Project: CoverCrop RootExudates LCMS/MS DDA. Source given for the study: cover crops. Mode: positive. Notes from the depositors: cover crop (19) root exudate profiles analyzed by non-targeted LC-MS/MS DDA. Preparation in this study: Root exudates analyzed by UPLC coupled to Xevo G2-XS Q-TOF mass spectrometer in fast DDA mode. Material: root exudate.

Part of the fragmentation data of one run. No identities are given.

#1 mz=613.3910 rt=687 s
++++ (over 50%): m/z 133.0854 / 148.0742 / 254.2045 / 477.2840 / 533.3380
+++ (20 to 50%): m/z 89.0592 / 100.9149 / 117.0557 / 243.0736 / 321.2927 / 347.0154 / 359.0438 / 371.2398 / 403.6538 / 418.3386 / 423.2266 / 461.2980 / 513.7156 / 532.1372 / 535.2541 / 543.2662 / 593.8589

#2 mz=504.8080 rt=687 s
++++ (over 50%): m/z 88.0785 / 250.9172 / 272.2067 / 344.2692 / 346.1885 / 391.0452 / 401.0055 / 451.3169 / 487.2993
+++ (20 to 50%): m/z 89.0573 / 103.0313 / 122.1097 / 154.9996 / 155.0361 / 168.1406 / 307.9492 / 333.1316 / 410.2283 / 419.3078 / 429.3636 / 465.2299 / 468.3711

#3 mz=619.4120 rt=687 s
++++ (over 50%): m/z 619.4055
++ (5 to 20%): m/z 225.0430 / 235.0425 / 249.1405 / 270.8050 / 340.1429 / 349.2784 / 375.1454 / 379.1721 / 428.9412 / 439.2554 / 470.8683 / 476.3336 / 513.2672 / 514.1082 / 516.0217 / 526.8320 / 561.2997 / 573.2508 / 578.2953 / 580.3239 / 601.9404

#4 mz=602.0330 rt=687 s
++++ (over 50%): m/z 123.0221 / 201.1115 / 273.1425 / 390.8102 / 483.3831 / 517.3265 / 575.7302
+++ (20 to 50%): m/z 237.0322 / 249.1065 / 250.1883 / 275.9128 / 292.2197 / 375.2130 / 401.7713 / 409.2553 / 424.7911 / 467.7479 / 473.4282 / 516.2972 / 571.3834 / 585.3556 / 597.3339

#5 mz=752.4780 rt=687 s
++++ (over 50%): m/z 752.4810
++ (5 to 20%): m/z 131.1113 / 152.1085 / 220.0656 / 303.9698 / 336.2299 / 405.3046 / 419.2478 / 439.2808 / 453.0536 / 465.2823 / 547.8362 / 583.7067 / 586.9643 / 599.8414 / 612.8731 / 637.3352 / 658.6021 / 706.2096 / 715.3526

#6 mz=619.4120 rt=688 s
++++ (over 50%): m/z 619.4150
++ (5 to 20%): m/z 129.0934 / 258.2349 / 266.1845 / 360.8489 / 380.2308 / 433.2679 / 502.7987 / 550.0305 / 569.2638 / 592.3878 / 602.3896
+ (up to 5%): m/z 125.0955 / 297.8307 / 360.2427 / 377.2119 / 387.2546 / 440.0845 / 446.0829 / 504.7125 / 538.3498 / 613.2792

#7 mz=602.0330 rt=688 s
++++ (over 50%): m/z 97.1092 / 117.0646 / 147.1010 / 164.1090 / 260.2247 / 309.2228 / 324.1923 / 325.0147 / 325.2693 / 334.1084 / 337.2597 / 376.2070 / 399.1515 / 414.7259 / 453.9409 / 469.8559 / 515.0616 / 525.3710 / 544.3665 / 556.3369 / 562.1955 / 585.4515

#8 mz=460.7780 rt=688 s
++++ (over 50%): m/z 421.3111
+++ (20 to 50%): m/z 121.1004 / 129.0175 / 129.0523 / 155.0935 / 206.0857 / 227.1187 / 238.0638 / 245.0901 / 278.1938 / 283.2674 / 332.8541 / 362.2959 / 365.2311 / 404.3134 / 421.2440 / 426.2686 / 426.3643

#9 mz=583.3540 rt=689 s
++++ (over 50%): m/z 133.0884 / 371.2373
+++ (20 to 50%): m/z 89.0606 / 158.9574 / 161.0830 / 177.1124 / 183.1132 / 358.4241 / 397.2251 / 400.2879 / 469.0391 / 538.3336 / 543.2885 / 547.3615 / 547.8436
++ (5 to 20%): m/z 291.1030 / 299.1601 / 308.0294 / 367.1950 / 371.2287 / 373.2663 / 458.9260

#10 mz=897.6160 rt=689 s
++++ (over 50%): m/z 897.6122
+ (up to 5%): m/z 385.1882 / 463.0726 / 538.2358 / 613.8465 / 637.3775 / 667.8032 / 812.9102 / 828.8519 / 854.6218 / 869.1566 / 881.5333

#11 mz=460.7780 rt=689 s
++++ (over 50%): m/z 87.0646 / 411.8993 / 419.3592 / 420.2592 / 444.3778
+++ (20 to 50%): m/z 158.9600 / 163.0819 / 188.0063 / 205.1239 / 206.0534 / 216.9860 / 231.1805 / 249.1687 / 263.1953 / 309.3316 / 329.2729 / 331.2236 / 335.1374 / 347.2329 / 421.0534 / 435.2959 / 443.3223

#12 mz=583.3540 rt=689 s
++++ (over 50%): m/z 133.0862 / 177.1039 / 371.2249 / 457.2212
+++ (20 to 50%): m/z 89.0678 / 141.0681 / 163.1016 / 177.1119 / 215.1334 / 258.8171 / 261.8855 / 307.1610 / 327.2044 / 343.1230 / 358.0880 / 450.0834 / 450.3436 / 476.9998 / 524.3903 / 542.3953 / 547.8656 / 554.3676

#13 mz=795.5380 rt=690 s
++++ (over 50%): m/z 795.5450
++ (5 to 20%): m/z 501.7161
+ (up to 5%): m/z 362.2718 / 422.9951 / 425.3032 / 456.3129 / 483.2600 / 563.5010 / 573.8843 / 633.3478 / 635.3098 / 651.8415 / 671.4353 / 714.9484 / 719.9345 / 737.5208 / 737.9412 / 750.4606 / 755.2618 / 777.2999 / 779.3727

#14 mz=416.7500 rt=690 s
++++ (over 50%): m/z 125.1007 / 208.9663 / 237.1820 / 245.1701 / 290.8409 / 376.3190 / 377.2094 / 377.2666
+++ (20 to 50%): m/z 111.1179 / 123.1155 / 125.1310 / 134.0213 / 147.1225 / 157.1030 / 189.1628 / 205.2010 / 213.1624 / 245.0723 / 286.2710 / 287.2010 / 291.8471 / 376.2526

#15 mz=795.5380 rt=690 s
++++ (over 50%): m/z 795.5477
+ (up to 5%): m/z 133.0818 / 236.1137 / 274.9987 / 315.1193 / 462.6845 / 520.7692 / 633.4648 / 642.4840 / 660.9915 / 703.4157 / 727.4542 / 737.7968 / 744.1227 / 753.4929 / 755.3243 / 765.6855 / 768.4776

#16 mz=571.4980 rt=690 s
++++ (over 50%): m/z 133.0899 / 401.0979 / 489.4291 / 538.7699 / 553.5168 / 554.4473
+++ (20 to 50%): m/z 69.0711 / 132.9840 / 165.1692 / 225.1688 / 255.2162 / 278.2272 / 281.1724 / 339.0353 / 359.2440 / 371.2305 / 375.2659 / 407.3689 / 471.5492 / 514.2004 / 531.2648 / 554.4133

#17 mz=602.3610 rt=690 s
++++ (over 50%): m/z 178.1015 / 275.2464 / 296.2586 / 502.9863 / 542.8198 / 545.2701 / 561.3566
+++ (20 to 50%): m/z 160.9791 / 193.1110 / 219.0690 / 222.1458 / 238.0849 / 253.1126 / 263.1904 / 325.2760 / 331.1799 / 460.5023 / 463.1983 / 466.7784 / 523.8774 / 555.6144 / 566.3328

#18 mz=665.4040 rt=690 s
++++ (over 50%): m/z 665.4078
++ (5 to 20%): m/z 112.1204 / 447.3259 / 453.1215 / 463.0853 / 467.0388 / 475.3630 / 534.3209 / 583.2115 / 588.3191 / 649.3605
+ (up to 5%): m/z 175.1281 / 250.0372 / 259.1477 / 321.1313 / 323.7941 / 349.1788 / 364.1657 / 437.1228 / 522.8224 / 538.2150 / 598.2368

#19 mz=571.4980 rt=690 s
++++ (over 50%): m/z 208.2140 / 310.1754 / 403.2459 / 459.3576 / 530.3671 / 538.8113
+++ (20 to 50%): m/z 109.0756 / 132.9706 / 145.1280 / 186.1249 / 221.1435 / 288.1598 / 320.0768 / 373.7501 / 429.1898 / 448.8000 / 448.9048 / 455.3366 / 469.2918 / 489.4468 / 499.3493 / 531.3133

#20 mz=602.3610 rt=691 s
++++ (over 50%): m/z 563.3492
+++ (20 to 50%): m/z 241.2347 / 404.2243 / 423.0826 / 431.3584 / 491.8597 / 520.9258 / 529.3323 / 538.7892 / 559.9708 / 561.3526 / 565.3411 / 574.3506 / 585.8608
++ (5 to 20%): m/z 344.7566 / 458.9448 / 473.1297 / 505.3729 / 527.4190

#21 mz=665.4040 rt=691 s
++++ (over 50%): m/z 133.0911 / 210.1125 / 454.3277 / 536.9257 / 637.3896 / 648.3893
+++ (20 to 50%): m/z 180.1052 / 311.2902 / 330.3457 / 377.1971 / 410.9691 / 420.2023 / 441.1816 / 609.3359 / 631.8480

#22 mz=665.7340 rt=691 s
++++ (over 50%): m/z 660.2997
+++ (20 to 50%): m/z 525.3506 / 526.7332 / 600.3824
++ (5 to 20%): m/z 157.0838 / 283.8449 / 326.1038 / 342.2734 / 349.0996 / 435.2040 / 480.4760 / 483.1534 / 498.8262 / 515.0229 / 572.8102 / 607.2087 / 655.0238

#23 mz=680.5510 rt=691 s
++++ (over 50%): m/z 139.1090 / 259.9267 / 329.0006 / 369.0208 / 459.2652 / 501.8128 / 598.9716 / 603.3433 / 623.2228 / 639.2527 / 662.4828
+++ (20 to 50%): m/z 207.1298 / 223.8905 / 245.0723 / 263.1204 / 337.0791 / 417.4130 / 439.0581 / 590.2596 / 624.3794 / 624.4041 / 672.1957

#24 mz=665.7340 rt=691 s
++++ (over 50%): m/z 101.0597 / 296.1966 / 343.1251 / 411.3724 / 482.7592 / 534.3606 / 561.3235 / 567.4880 / 568.3528 / 576.8555 / 649.3638
+++ (20 to 50%): m/z 138.1185 / 337.9417 / 455.7216 / 609.1506 / 624.3346 / 652.3792 / 653.1735

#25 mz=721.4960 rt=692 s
++++ (over 50%): m/z 721.4911
++ (5 to 20%): m/z 343.1161 / 434.0449 / 545.2318 / 628.4139 / 676.0089 / 695.9781
+ (up to 5%): m/z 358.1951 / 430.2955 / 467.1931 / 471.3101 / 476.6954 / 547.2731 / 580.1808 / 580.5109 / 632.4371 / 635.1395 / 640.7465 / 654.4205 / 677.3972 / 681.3859 / 707.8259

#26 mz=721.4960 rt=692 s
++++ (over 50%): m/z 721.5051
++ (5 to 20%): m/z 100.0733 / 226.0781 / 367.7331 / 378.1483 / 385.1768 / 401.0245 / 467.1892 / 467.3555 / 571.9277 / 612.9180 / 662.4125 / 673.4435 / 677.0667 / 682.3832 / 708.9619

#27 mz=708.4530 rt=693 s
++++ (over 50%): m/z 708.4632
++ (5 to 20%): m/z 139.9186 / 588.3656
+ (up to 5%): m/z 285.1781 / 390.0178 / 452.4540 / 490.2831 / 499.1843 / 505.9459 / 523.4825 / 535.2350 / 569.9901 / 609.0016 / 616.4420 / 620.1313 / 663.3257 / 667.3434 / 694.1677

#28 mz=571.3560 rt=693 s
++++ (over 50%): m/z 215.1422 / 380.2523 / 519.2756 / 527.3997 / 553.5148 / 571.3541
+++ (20 to 50%): m/z 129.0940 / 244.1614 / 252.8718 / 266.1762 / 283.2638 / 319.1300 / 370.1314 / 384.7481 / 388.2044 / 416.2556 / 471.2489 / 489.4535 / 490.4228 / 547.8339 / 558.7706 / 560.3652

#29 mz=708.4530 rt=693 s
++++ (over 50%): m/z 708.4609
+ (up to 5%): m/z 175.0395 / 340.7289 / 368.7814 / 403.1277 / 424.9883 / 437.8672 / 470.1678 / 491.2650 / 492.9883 / 496.9460 / 540.4241 / 607.2596 / 609.4463 / 630.4011 / 633.5304 / 660.4650 / 681.3871 / 696.4420 / 705.3001

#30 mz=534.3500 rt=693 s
++++ (over 50%): m/z 250.1429 / 281.0618 / 407.0854
+++ (20 to 50%): m/z 99.1042 / 121.0978 / 235.1418 / 242.9712 / 251.1849 / 270.9733 / 280.9477 / 285.2314 / 293.1549 / 308.9292 / 317.1342 / 383.2198 / 393.1506 / 398.3395 / 419.3279 / 473.2919 / 474.3730 / 478.7224 / 487.4669

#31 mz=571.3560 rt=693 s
++++ (over 50%): m/z 137.0746 / 177.1166 / 184.8988 / 311.2844 / 453.2687 / 484.3040 / 519.3082
+++ (20 to 50%): m/z 57.0706 / 171.8676 / 232.9084 / 245.0876 / 259.0979 / 263.1240 / 291.1600 / 327.2140 / 348.1745 / 373.7726 / 459.1945 / 513.9135 / 548.3690 / 554.3365 / 571.3588

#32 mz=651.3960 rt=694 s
++++ (over 50%): m/z 124.0903 / 302.9706 / 427.2067 / 436.9129 / 544.1743 / 567.3607 / 610.0142
+++ (20 to 50%): m/z 117.0907 / 293.1890 / 317.1382 / 320.8723 / 390.2429 / 419.8911 / 471.3256 / 484.8151 / 485.1966 / 526.3452 / 562.4021 / 563.3972 / 593.3505

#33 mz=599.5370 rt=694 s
++++ (over 50%): m/z 599.5363
++ (5 to 20%): m/z 112.9896 / 119.0834 / 133.0944 / 177.1148 / 201.1165 / 261.2136 / 272.2472 / 302.2805 / 435.3991 / 443.4034 / 485.3211 / 500.2758 / 512.7218 / 541.2031 / 583.3564

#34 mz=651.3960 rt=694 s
++++ (over 50%): m/z 101.0994 / 117.0984 / 198.1156 / 223.2187 / 419.2644 / 435.0931 / 484.7784 / 509.2552 / 533.1573 / 537.2576 / 569.2122 / 610.1082 / 610.9431 / 635.4591
+++ (20 to 50%): m/z 101.0568 / 117.0867 / 363.2377 / 431.1544 / 452.9516 / 571.3977 / 599.4030

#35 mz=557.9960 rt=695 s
++++ (over 50%): m/z 383.2559 / 499.3727 / 517.2892 / 525.3546
+++ (20 to 50%): m/z 103.0735 / 257.0009 / 287.1346 / 315.0768 / 372.1682 / 378.0963 / 385.1723 / 403.2329 / 517.3123 / 525.8374 / 525.8542 / 553.0165

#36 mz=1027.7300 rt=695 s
++++ (over 50%): m/z 1027.7391
+ (up to 5%): m/z 221.0274 / 493.0305 / 499.0760 / 591.4251 / 612.2130 / 708.4511 / 814.9473 / 834.4784 / 897.7898 / 931.7885 / 935.1215 / 982.7610 / 1008.4520 / 1020.3694

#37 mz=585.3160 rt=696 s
++++ (over 50%): m/z 242.8556 / 367.2210 / 430.4065 / 445.1740 / 469.3651 / 514.3665
+++ (20 to 50%): m/z 123.0894 / 300.2800 / 309.7261 / 343.2298 / 369.9722 / 372.2390 / 377.0785 / 385.8036 / 427.1378 / 452.1890 / 470.2940 / 486.2436 / 527.4113 / 549.2483 / 569.1298 / 583.3827

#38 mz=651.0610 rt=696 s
++++ (over 50%): m/z 133.0944 / 451.2035 / 606.3624
+++ (20 to 50%): m/z 79.0558 / 213.1167 / 233.0226 / 299.1341 / 325.2740 / 341.2616 / 353.0559 / 386.7868 / 477.9731 / 511.4015 / 523.8251 / 534.0555 / 569.9304 / 611.3510 / 634.5587 / 639.0212

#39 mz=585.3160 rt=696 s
++++ (over 50%): m/z 585.3109
++ (5 to 20%): m/z 151.0919 / 399.2568 / 400.3324 / 503.4676
+ (up to 5%): m/z 113.1101 / 133.0834 / 140.9685 / 162.0523 / 196.8868 / 205.1687 / 305.0471 / 333.2554 / 357.2061 / 385.9072 / 428.5051 / 463.1478 / 501.3408 / 527.2610 / 527.3571 / 544.3380 / 567.3740

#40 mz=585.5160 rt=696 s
++++ (over 50%): m/z 89.0640 / 174.1364 / 307.2007 / 345.7681 / 379.2628 / 402.0694 / 450.3329 / 503.4559 / 522.3529 / 529.2463 / 567.3368
+++ (20 to 50%): m/z 139.1094 / 141.0918 / 209.0284 / 238.9899 / 245.0985 / 356.8914 / 481.7986 / 498.3594 / 544.2855 / 574.7416 / 583.3406

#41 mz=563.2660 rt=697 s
++++ (over 50%): m/z 237.0907 / 441.7996
+++ (20 to 50%): m/z 107.9687 / 202.1325 / 221.1162 / 272.1490 / 341.3118 / 563.2598
++ (5 to 20%): m/z 89.0592 / 117.0823 / 151.0807 / 182.1244 / 183.0641 / 188.1017 / 199.0285 / 203.1629 / 264.1203 / 273.2447 / 313.1837 / 331.2132 / 351.1733 / 460.0515

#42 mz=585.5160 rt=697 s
++++ (over 50%): m/z 315.7045 / 316.3612 / 332.9658 / 398.7846 / 421.3897 / 504.4626
+++ (20 to 50%): m/z 71.0867 / 241.1099 / 284.1783 / 327.2550 / 328.2316 / 331.1435 / 359.7030 / 367.2012 / 370.9455 / 430.5258 / 474.1251 / 481.1595 / 494.2119 / 518.3073 / 568.3040 / 568.8552

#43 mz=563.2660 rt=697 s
++++ (over 50%): m/z 427.3286 / 441.7951 / 529.2195
+++ (20 to 50%): m/z 120.0782 / 151.1535 / 193.1263 / 231.0444 / 265.2487 / 300.2233 / 307.1204 / 383.3398 / 389.2198 / 439.8138 / 441.8156 / 441.8365 / 446.4911 / 480.7032 / 496.3266 / 496.9983 / 505.4234 / 517.3045 / 535.3286

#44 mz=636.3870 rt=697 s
++++ (over 50%): m/z 145.8346 / 259.1658 / 297.0751 / 386.3696 / 411.1901 / 518.4270 / 525.1872
+++ (20 to 50%): m/z 118.9726 / 175.1327 / 179.0816 / 257.0895 / 300.8085 / 313.1429 / 349.2631 / 388.2508 / 415.1548 / 468.2238 / 473.9904 / 545.9297 / 576.5368 / 583.4045 / 596.1740

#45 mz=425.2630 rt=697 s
++++ (over 50%): m/z 247.0875 / 278.0802 / 385.3562
+++ (20 to 50%): m/z 82.9472 / 121.1010 / 145.1145 / 163.1495 / 165.1620 / 191.1781 / 198.8689 / 227.0341 / 278.0141 / 279.1369 / 285.1615 / 313.1913 / 333.1688 / 344.1923 / 357.1942 / 365.1907 / 366.1443 / 367.2260 / 384.2397

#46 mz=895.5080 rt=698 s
++++ (over 50%): m/z 895.5061
+ (up to 5%): m/z 134.0273 / 338.0151 / 360.1300 / 401.1445 / 539.8507 / 573.8655 / 587.3799 / 595.0795 / 605.7001 / 609.4142 / 691.7773 / 766.0079 / 814.9407 / 850.2965 / 855.2606 / 886.6422

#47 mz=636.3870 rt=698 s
++++ (over 50%): m/z 636.3894
+++ (20 to 50%): m/z 117.0997
++ (5 to 20%): m/z 87.0411 / 99.0784 / 117.0919 / 130.0413 / 146.1152 / 175.1263 / 185.1140 / 201.1592 / 236.0960 / 305.2488 / 322.0370 / 353.1545 / 394.8925 / 407.2998 / 434.0363 / 501.2505 / 512.2957 / 522.4748 / 554.9479 / 607.8397

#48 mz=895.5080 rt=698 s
++++ (over 50%): m/z 133.0749 / 388.2614 / 567.3168 / 591.2992 / 665.7449 / 666.0847 / 666.3851 / 672.9341 / 765.5402 / 811.1737
+++ (20 to 50%): m/z 145.1194 / 236.1463 / 318.1592 / 604.9673 / 635.3596 / 669.3076 / 688.3021 / 837.5660 / 859.6820 / 861.5067

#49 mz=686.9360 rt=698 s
++++ (over 50%): m/z 686.9399
+++ (20 to 50%): m/z 392.1116 / 641.2950
++ (5 to 20%): m/z 117.0590 / 240.2417 / 287.0551 / 301.1155 / 310.2061 / 313.8669 / 318.1336 / 319.1121 / 333.9968 / 398.2131 / 429.2999 / 487.0792 / 552.9123 / 560.9622 / 578.5090 / 580.9440 / 647.2717 / 658.7191 / 665.4117

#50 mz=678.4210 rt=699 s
++++ (over 50%): m/z 174.0054 / 220.8991 / 399.2142 / 405.3565 / 421.8121 / 437.2219 / 479.1037 / 595.3999 / 638.3221 / 661.3842
+++ (20 to 50%): m/z 276.9110 / 314.2064 / 367.2898 / 471.7915 / 489.3034 / 507.3004 / 555.8113 / 581.0433 / 581.2358 / 596.3781 / 632.1163 / 637.4249

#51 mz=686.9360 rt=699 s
++++ (over 50%): m/z 686.9432
++ (5 to 20%): m/z 117.0601 / 218.1395 / 402.3037 / 596.3685 / 598.2028 / 605.2644 / 627.4844 / 664.4162
+ (up to 5%): m/z 89.0592 / 101.0568 / 175.1381 / 283.2728 / 341.9308 / 392.2502 / 416.1954 / 425.2830 / 427.3253 / 498.8514 / 526.9274 / 665.4299 / 668.4315

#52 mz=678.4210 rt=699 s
++++ (over 50%): m/z 232.1913 / 367.3025 / 427.2204 / 515.1052 / 573.3555 / 614.1240 / 673.3831
+++ (20 to 50%): m/z 90.9799 / 215.1580 / 319.2238 / 439.3809 / 456.1817 / 480.7985 / 526.7433 / 583.1019 / 590.4270 / 624.0494 / 636.9948 / 650.4348 / 651.3517 / 661.8094 / 670.9492

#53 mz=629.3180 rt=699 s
++++ (over 50%): m/z 117.0864 / 128.9526 / 203.1901 / 210.1131 / 255.8505 / 303.1871 / 368.0941 / 400.8522 / 415.2524 / 417.2029 / 428.3210 / 434.0297 / 437.2766 / 439.3583 / 489.0530 / 497.2025 / 545.1920 / 548.3430 / 572.4185 / 607.3568 / 612.5430

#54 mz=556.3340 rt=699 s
++++ (over 50%): m/z 147.0967 / 371.2360 / 411.2512 / 479.7661 / 510.2679
+++ (20 to 50%): m/z 133.0815 / 159.1389 / 177.1111 / 200.0686 / 216.9257 / 259.0825 / 279.0898 / 349.2615 / 391.9584 / 415.9474 / 427.2351 / 469.2838 / 474.9517 / 513.2173 / 516.3867 / 539.3952 / 539.7413

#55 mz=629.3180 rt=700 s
++++ (over 50%): m/z 283.2181 / 587.0242 / 618.8607
+++ (20 to 50%): m/z 117.0900 / 153.1254 / 233.1761 / 247.0857 / 258.9369 / 302.8059 / 338.9935 / 351.2244 / 381.7142 / 427.2169 / 530.3087 / 555.3301 / 566.9965 / 577.3759 / 579.8713 / 583.5349 / 606.3878 / 611.4731 / 621.3547

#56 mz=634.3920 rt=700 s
++++ (over 50%): m/z 174.0360 / 213.1098 / 357.1561 / 385.7859 / 590.2572
+++ (20 to 50%): m/z 95.0928 / 101.0967 / 133.0887 / 142.1556 / 159.1325 / 173.1208 / 234.1435 / 317.1898 / 361.2554 / 466.2737 / 496.3131 / 500.3321 / 517.2827 / 548.3456 / 556.3967 / 557.4478 / 592.0003

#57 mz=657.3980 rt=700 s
++++ (over 50%): m/z 657.4043
+++ (20 to 50%): m/z 177.1179 / 644.2103
++ (5 to 20%): m/z 74.0933 / 101.0395 / 112.1154 / 245.1528 / 265.1673 / 282.2306 / 283.2725 / 356.2848 / 380.2909 / 435.4367 / 443.2725 / 458.3181 / 522.0122 / 523.8117 / 601.4308 / 609.7428 / 611.4223 / 613.4143 / 622.5671

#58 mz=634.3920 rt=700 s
++++ (over 50%): m/z 634.3917
+++ (20 to 50%): m/z 605.8946
++ (5 to 20%): m/z 129.0861 / 145.1255 / 197.1270 / 282.1692 / 550.7097 / 562.8626 / 594.4041 / 607.0419 / 623.3929
+ (up to 5%): m/z 153.0540 / 173.0958 / 193.1265 / 234.0795 / 274.1742 / 347.1063 / 418.8846 / 495.9105 / 577.2276 / 589.3109 / 593.3509

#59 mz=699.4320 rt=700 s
++++ (over 50%): m/z 699.4409
++ (5 to 20%): m/z 102.0994 / 148.1058 / 175.1308 / 219.0606 / 289.2001 / 303.2042 / 422.2519 / 462.1926 / 484.5335 / 516.5481 / 546.1464 / 546.2777 / 547.1287 / 577.7808 / 578.6238 / 605.1026 / 615.4561 / 637.4575 / 657.4034 / 658.3098 / 671.9656

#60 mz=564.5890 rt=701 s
++++ (over 50%): m/z 441.8002
+++ (20 to 50%): m/z 189.9994 / 218.0924 / 223.1043 / 279.2040 / 332.1775 / 360.1002 / 363.1856 / 366.3260 / 411.1385 / 432.3409 / 454.0774 / 459.8248 / 465.1897 / 466.3038 / 475.3077 / 520.3989
++ (5 to 20%): m/z 164.9978 / 206.9694 / 330.2010 / 467.3910 / 511.4355

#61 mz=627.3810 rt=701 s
++++ (over 50%): m/z 117.0804 / 134.0930 / 181.9526 / 233.1135 / 260.8565 / 431.1800 / 443.3932 / 483.3757 / 513.2586 / 533.3510
+++ (20 to 50%): m/z 102.0609 / 273.1798 / 291.1261 / 349.2831 / 428.2112 / 434.2328 / 458.2074 / 464.5049 / 529.5120 / 546.4523 / 585.2960 / 600.3167

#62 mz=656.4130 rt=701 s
++++ (over 50%): m/z 656.4157
++ (5 to 20%): m/z 87.0424 / 133.0856 / 144.0785 / 156.9466 / 197.1585 / 264.2520 / 324.9206 / 327.8358 / 349.9411 / 409.1392 / 427.2224 / 437.2410 / 453.1260 / 479.2904 / 542.9670 / 589.3198 / 594.8483 / 598.3450 / 598.8984 / 639.4351 / 639.9182

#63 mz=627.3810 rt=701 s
++++ (over 50%): m/z 327.0165 / 383.0406 / 383.2875 / 386.2377 / 425.0419 / 425.3233 / 427.2032 / 543.2054 / 588.0051 / 588.0262
+++ (20 to 50%): m/z 133.0865 / 217.0858 / 288.9358 / 332.6978 / 362.8128 / 365.2851 / 415.2368 / 475.0056 / 525.4427 / 584.3677 / 587.3500 / 598.3856
